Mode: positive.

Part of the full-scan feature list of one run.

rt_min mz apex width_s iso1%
8.15 742.536 1.1e4 4 32
8.15 848.541 1.1e4 7 26
8.15 793.542 1.1e4 6 -
8.15 816.585 1.1e4 4 36
8.15 773.501 8.5e3 3 55
8.15 700.488 8.4e3 3 -
8.15 327.227 6.8e3 4 25
8.15 836.605 5.8e3 6 34
8.15 878.582 5.6e3 6 40
8.15 900.566 5.4e3 7 41
8.15 822.528 5.2e3 7 34
8.15 858.591 4.7e3 3 -
8.15 568.566 4.4e3 8 30
8.15 463.202 4.3e3 5 22
8.15 818.596 4.2e3 4 -
8.15 630.447 4.1e3 3 44
8.15 874.551 3.9e3 6 -
8.15 504.427 3.7e3 9 28
8.15 797.624 3.3e3 3 -
8.15 483.280 3.2e3 6 -
8.15 719.460 3.0e3 4 40
8.15 638.450 3.0e3 13 -
8.15 798.518 2.9e3 7 -
8.15 461.298 2.8e3 16 -
8.15 778.820 2.7e3 2 -
8.15 283.265 2.7e3 2 -
8.15 839.569 2.6e3 4 -
8.15 808.870 2.6e3 2 -
8.15 826.534 2.4e3 7 -
8.15 721.472 2.3e3 4 -
8.15 780.837 2.3e3 1 -
8.15 380.208 1.4e4 4 23
8.15 796.591 1.2e4 3 -
8.15 450.291 9.2e3 83 17
8.15 838.570 7.3e3 3 31
8.15 745.481 6.2e3 6 -
8.15 672.434 6.1e3 3 68
8.15 713.446 5.9e3 11 -
8.15 824.538 4.1e3 9 -
8.16 377.301 1.6e4 9 26
8.16 669.956 1.1e4 3 67
8.16 751.483 7.4e3 3 80
8.16 443.372 6.0e3 9 -
8.17 746.525 1.7e4 3 79
8.17 749.520 1.6e4 6 -
8.17 749.004 1.1e4 3 35
8.17 147.931 3.2e3 29 -
8.17 460.399 2.4e3 10 -
8.18 729.467 8.6e3 3 68
8.18 650.418 6.2e3 3 64
8.18 554.464 2.6e3 3 -
8.18 559.411 2.4e3 2 -
8.18 726.990 2.0e4 3 29
8.18 647.944 1.9e4 3 71
8.18 236.070 5.1e3 4 -
8.18 505.348 2.4e3 7 75
8.19 427.307 4.1e3 7 -
8.19 795.510 2.5e3 4 -
8.19 158.154 2.4e3 161 -
8.19 796.517 4.8e3 6 -
8.19 612.432 3.8e3 4 28
8.20 628.408 8.1e3 3 59
8.20 220.026 3.7e3 3 -
8.20 707.453 1.2e4 3 65
8.20 704.000 4.5e3 3 -
8.20 590.451 4.1e3 4 36
8.21 383.204 9.1e3 19 -
8.21 471.363 4.0e3 2 -
8.21 275.274 3.2e3 3 -
8.21 694.498 3.2e3 3 57
8.22 685.442 1.5e4 3 70
8.22 293.283 1.0e4 3 23
8.22 606.393 9.7e3 3 61
8.22 354.286 5.6e3 24 -
8.22 236.073 5.3e3 16 -
8.22 615.457 3.2e3 2 -
8.22 671.972 2.5e3 3 -
8.22 607.395 2.3e3 3 -
8.22 606.398 8.8e3 3 68
8.22 351.288 2.7e3 2 -
8.23 383.311 4.4e3 2 -
8.23 353.242 3.6e3 2 -
8.23 365.200 3.4e3 2 -
8.23 663.430 1.9e4 3 67
8.23 451.318 1.4e4 2 23
8.23 649.959 3.9e3 3 -
8.23 668.935 3.2e3 3 -
8.23 671.419 2.4e3 4 -
8.24 584.383 1.1e4 3 59
8.24 651.567 4.0e3 3 40
8.24 194.154 1.2e4 212 -
8.24 672.489 4.0e3 4 72
8.25 627.947 5.6e3 3 -
8.25 548.901 7.1e3 3 75
8.25 744.557 6.2e3 11 -
8.25 650.972 4.1e3 2 -
8.25 646.924 4.0e3 3 77
8.25 649.403 2.4e3 3 -
8.26 562.369 1.3e4 3 53
8.26 558.917 3.8e3 2 -
